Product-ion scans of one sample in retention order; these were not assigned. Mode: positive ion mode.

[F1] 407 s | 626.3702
strong (>30%): 623.0312 624.0347
medium (5-30%): 541.0081
weak (<5%): 622.0287

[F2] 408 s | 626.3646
strong (>30%): 623.0319 624.0329
medium (5-30%): 541.0104 622.0292
weak (<5%): 478.9904 540.0070 542.0118 559.0193

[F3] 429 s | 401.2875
strong (>30%): 401.2881
medium (5-30%): 115.9580 133.9673 283.2660 311.2918 319.1902 337.2047

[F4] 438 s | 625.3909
strong (>30%): 622.0287
medium (5-30%): 540.0063 623.0309
weak (<5%): 477.9889 558.0170

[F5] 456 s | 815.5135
strong (>30%): 815.5126
medium (5-30%): 184.0733
weak (<5%): 185.0829 195.0979 673.6126

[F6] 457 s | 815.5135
strong (>30%): 815.5125
medium (5-30%): 184.0726
weak (<5%): 185.0782 193.0805

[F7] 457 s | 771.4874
strong (>30%): 771.4879
medium (5-30%): 184.0741
weak (<5%): 433.2287 457.2274 599.5082 600.5129 769.4902

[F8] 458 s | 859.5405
strong (>30%): 859.5386
medium (5-30%): 184.0780 283.0180 857.5051

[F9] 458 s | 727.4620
strong (>30%): 727.4599
weak (<5%): 86.0955 184.0739

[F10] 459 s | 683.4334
strong (>30%): 683.4347

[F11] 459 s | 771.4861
strong (>30%): 771.4911
medium (5-30%): 184.0734

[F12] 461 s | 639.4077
strong (>30%): 639.4075
weak (<5%): 86.0953 283.2636 311.2969

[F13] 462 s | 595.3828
strong (>30%): 595.3821
weak (<5%): 135.0028 184.0724

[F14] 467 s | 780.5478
strong (>30%): 184.0735
medium (5-30%): 146.9820 575.5001 597.4836 598.4843 721.4771 722.4856 780.5563
weak (<5%): 185.0739

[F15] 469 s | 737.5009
strong (>30%): 737.4996
medium (5-30%): 184.0722 306.2814 307.2832 433.2376 735.4655
weak (<5%): 434.2344

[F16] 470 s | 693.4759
strong (>30%): 693.4760
medium (5-30%): 184.0708
weak (<5%): 691.4459

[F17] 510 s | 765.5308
strong (>30%): 184.0739 457.2314 765.5351
medium (5-30%): 120.9662 185.0784 195.0026 337.2784 433.2287 458.2408 459.2426

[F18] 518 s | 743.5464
strong (>30%): 184.0725 306.2811 308.2949 313.2744 337.2750
medium (5-30%): 307.2852 309.2986 338.2725 339.2928 433.2371

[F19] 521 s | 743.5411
strong (>30%): 184.0731 306.2794 308.2952 337.2732
medium (5-30%): 307.2835 309.3010 313.2737 338.2776 339.2893 434.2350

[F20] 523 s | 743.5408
strong (>30%): 306.2787 308.2950 337.2734
medium (5-30%): 184.0731 307.2837 309.2996 313.2744 339.2873 434.2411 573.4911

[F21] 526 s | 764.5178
strong (>30%): 184.0738 457.2316
medium (5-30%): 185.0775 186.0779 433.2298 438.2132 458.2346 459.2463 761.4877 762.5979

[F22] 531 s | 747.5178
strong (>30%): 184.0737 313.2744 337.2753 338.2768
medium (5-30%): 306.2810 308.2948 309.2952 314.2766 603.5339 711.4937

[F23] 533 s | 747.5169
strong (>30%): 184.0736 313.2758 337.2735 338.2771
medium (5-30%): 95.0859 306.2817 308.2939 309.2983 314.2794 603.5438

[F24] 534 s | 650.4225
strong (>30%): 184.0730 647.4700 648.4760 650.4194
weak (<5%): 185.0727 647.3701

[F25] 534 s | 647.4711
strong (>30%): 184.0733 647.4684
weak (<5%): 213.1198 343.2224

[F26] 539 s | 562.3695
strong (>30%): 562.3690
medium (5-30%): 282.2831 310.3120 559.1296 559.4202 560.1328 560.4261

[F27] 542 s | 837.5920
strong (>30%): 837.5917
medium (5-30%): 146.9811 184.0735 575.5060 597.4894 655.5637 721.4817 777.5385 780.5496 781.5519

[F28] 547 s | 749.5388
strong (>30%): 313.2751 337.2746 749.5390
medium (5-30%): 184.0723 314.2768 338.2768
weak (<5%): 263.2378 605.5496 711.5001 712.4951

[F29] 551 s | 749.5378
strong (>30%): 184.0735 313.2737 337.2748 749.5346
medium (5-30%): 314.2775 338.2756 575.5021 711.4907
weak (<5%): 185.0770 712.4927

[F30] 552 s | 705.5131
strong (>30%): 705.5143
medium (5-30%): 184.0738

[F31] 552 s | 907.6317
strong (>30%): 907.6311
medium (5-30%): 283.0210 305.9779 780.5460 786.5068 791.4793
weak (<5%): 306.9817 437.1980 760.4821

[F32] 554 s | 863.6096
strong (>30%): 863.6077
medium (5-30%): 146.9808 747.4974 780.5546 806.5600 807.5719
weak (<5%): 184.0721 555.1380 623.5114 842.4150

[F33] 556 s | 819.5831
strong (>30%): 184.0740 760.4872 819.5794
medium (5-30%): 185.0731 437.2094 631.5705 761.4988 762.4861
weak (<5%): 632.5701 633.5858

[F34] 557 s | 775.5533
strong (>30%): 184.0734 775.5533
medium (5-30%): 146.9825 337.2745 339.2855 597.4876 721.4706
weak (<5%): 338.2725 380.2101 575.4972

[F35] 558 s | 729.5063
strong (>30%): 184.0734 313.2751 337.2747
medium (5-30%): 155.0130 338.2773 711.4932 712.4915
weak (<5%): 314.2777 315.2835 727.6259

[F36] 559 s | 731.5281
strong (>30%): 184.0729 313.2747 731.5293
medium (5-30%): 185.0749 314.2799 337.2726 711.4900
weak (<5%): 155.0092 338.2773

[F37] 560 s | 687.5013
strong (>30%): 687.5034
weak (<5%): 685.4124

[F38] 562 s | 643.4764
strong (>30%): 643.4753
medium (5-30%): 137.0087 283.2633
weak (<5%): 171.0134 197.0779 640.4109

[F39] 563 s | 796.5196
strong (>30%): 184.0732
medium (5-30%): 185.0749 195.0037 457.2317 459.2460 473.1575 793.4952 796.5132
weak (<5%): 438.2050 794.4949

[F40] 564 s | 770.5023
strong (>30%): 184.0737 337.2763 433.2348 457.2307
medium (5-30%): 195.0027 313.2740 339.2923 415.2262 434.2326 770.5042

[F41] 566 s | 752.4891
strong (>30%): 184.0733
medium (5-30%): 313.2789 337.2788 339.2947 752.4866
weak (<5%): 86.0965 123.0425 184.8887 314.2756

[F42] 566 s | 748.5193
strong (>30%): 184.0738 313.2754 337.2749
medium (5-30%): 185.0761 309.2962 314.2777 338.2756 711.4972 746.5598 748.5233

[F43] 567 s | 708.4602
strong (>30%): 708.4641
medium (5-30%): 184.0726
weak (<5%): 705.4962

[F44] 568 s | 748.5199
strong (>30%): 184.0736 313.2734 337.2739
medium (5-30%): 185.0782 309.2973 314.2784 338.2799 711.4988 746.5636
weak (<5%): 307.2829

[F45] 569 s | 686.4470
strong (>30%): 686.4492
weak (<5%): 166.0893 242.8606 353.2819

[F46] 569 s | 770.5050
strong (>30%): 184.0736 433.2321 457.2344 770.5067
medium (5-30%): 195.0013 313.2722 337.2718 339.2897 377.2665 439.2235

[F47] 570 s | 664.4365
strong (>30%): 664.4385
medium (5-30%): 311.2978
weak (<5%): 166.0921 184.0732 197.0801 233.1145 295.1504 603.4891 661.4704 661.5176

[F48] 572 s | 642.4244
strong (>30%): 642.4232
medium (5-30%): 137.0565 283.2627 311.2941 312.3004 639.6045
weak (<5%): 284.2631 295.1185 341.1581 639.4141

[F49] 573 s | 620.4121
strong (>30%): 477.9884 540.0062 558.0170
medium (5-30%): 393.9712 413.9782 415.9724 455.9877 475.9946 541.0099 620.4108

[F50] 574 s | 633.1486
strong (>30%): 633.1491
medium (5-30%): 356.0727 357.0677
weak (<5%): 223.0660 225.0448 287.0079 299.0620 301.0588 355.0710 373.0961

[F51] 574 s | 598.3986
strong (>30%): 598.3979
weak (<5%): 107.0868 145.0226 223.0927 237.1086 325.1630 596.6061

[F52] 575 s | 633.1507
strong (>30%): 633.1494
medium (5-30%): 355.0699 357.0671
weak (<5%): 181.0846 184.0762 223.0640 299.0646 301.0591 356.0759 631.4376

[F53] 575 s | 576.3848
strong (>30%): 576.3854
weak (<5%): 123.0403 184.8862 310.3091 503.4065 518.3967 573.4314 574.4370

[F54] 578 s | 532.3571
strong (>30%): 532.3574
medium (5-30%): 209.0761 529.4203 530.4232
weak (<5%): 197.0839

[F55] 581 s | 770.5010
strong (>30%): 184.0731 457.2328
medium (5-30%): 313.2765 337.2736 339.2945 433.2320 434.2417 439.2217 458.2382 770.5026

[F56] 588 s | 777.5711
strong (>30%): 184.0731
medium (5-30%): 146.9804 185.0788 337.2712 340.2876 575.5043 597.4813 721.4772 777.5785
weak (<5%): 577.5316

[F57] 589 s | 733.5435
strong (>30%): 184.0727 433.2339 733.5450
medium (5-30%): 185.0780 209.0812 313.2729 314.2788 337.2726 338.2721 426.2459

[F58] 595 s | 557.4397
strong (>30%): 557.4390
medium (5-30%): 280.2636 311.1423 554.6386
weak (<5%): 123.0411 188.0976 253.1397 555.2674

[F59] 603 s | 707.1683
strong (>30%): 707.1677
medium (5-30%): 357.0700
weak (<5%): 184.0708 224.0657 225.0581 299.0656 355.0702 356.0707 361.0278 373.0946

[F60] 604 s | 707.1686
strong (>30%): 707.1699
medium (5-30%): 357.0676
weak (<5%): 224.0626 225.0624 285.0123 299.0670 342.0224 356.0708 361.0273 431.0873

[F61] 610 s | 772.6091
strong (>30%): 184.0733
medium (5-30%): 185.0783 337.2754 339.2882 433.2318 457.2323 769.4951 770.4995
weak (<5%): 313.2735 439.2339

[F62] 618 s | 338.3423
strong (>30%): 85.0996 88.0775 97.0979 102.0917 121.0616 135.1161 209.0816 223.0962 279.1197 338.3376

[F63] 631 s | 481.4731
strong (>30%): 226.2175 282.2802
medium (5-30%): 225.2309 227.2167 237.1104 243.2451 281.2931 283.2811 299.3093 310.3102

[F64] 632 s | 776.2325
strong (>30%): 184.0734 285.0104 299.0612 355.0701 356.0703 371.1015
medium (5-30%): 223.0646 357.0693 359.0298 429.0905

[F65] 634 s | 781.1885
strong (>30%): 184.0738 781.1866
medium (5-30%): 223.0632 225.0444 267.0106 286.0177 300.0617 355.0703 357.0726 359.0302

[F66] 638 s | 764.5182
strong (>30%): 457.2334 459.2472
medium (5-30%): 184.0744 306.2814 337.2766 458.2356 460.2527 761.4864 762.5032 764.5077

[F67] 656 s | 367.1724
strong (>30%): 95.0860 102.0906 123.0417 235.1299 237.1076 256.2610 270.2832 309.1583 365.1941 367.1700

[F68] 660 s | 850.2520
strong (>30%): 299.0627 355.0706 356.0713 359.0300
medium (5-30%): 223.0648 285.0106 341.0182 357.0726 371.1025 429.0891

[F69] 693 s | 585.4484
strong (>30%): 585.4510
weak (<5%): 123.0430 169.0495 177.0892 181.0857 223.0935 237.1109 529.3892 530.3915 583.3737

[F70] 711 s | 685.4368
strong (>30%): 685.4363

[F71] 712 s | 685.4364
strong (>30%): 685.4363

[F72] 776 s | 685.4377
strong (>30%): 685.4378
medium (5-30%): 123.0407 137.0556 193.0808 209.0749 237.1087 253.1071 683.4402
weak (<5%): 223.0956 255.1210

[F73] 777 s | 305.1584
strong (>30%): 305.1564
medium (5-30%): 212.2350 249.1164 303.1447 303.3084

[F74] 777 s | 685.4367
strong (>30%): 685.4339
medium (5-30%): 123.0422 193.0840 197.0772 217.1010 221.1188 255.1249 279.1143 683.4324 683.4731

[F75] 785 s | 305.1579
strong (>30%): 305.1580
medium (5-30%): 167.9958 303.1423
weak (<5%): 91.0524 212.2359

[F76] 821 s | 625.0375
strong (>30%): 622.0286
medium (5-30%): 540.0062 623.0317
weak (<5%): 477.9889 558.0168

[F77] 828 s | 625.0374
strong (>30%): 622.0291
medium (5-30%): 540.0065 623.0320
weak (<5%): 477.9903 558.0169

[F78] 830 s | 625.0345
strong (>30%): 622.0286
medium (5-30%): 540.0062 623.0312
weak (<5%): 477.9894 558.0171

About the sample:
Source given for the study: food metagenome
Mass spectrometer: maXis
Preparation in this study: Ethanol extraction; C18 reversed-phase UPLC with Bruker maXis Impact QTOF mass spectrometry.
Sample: method: C18 RP-UPLC, Bruker maXis Impact QTOF; extract: ethanol; material: food
Data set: ONR - Human Diet - QTOF
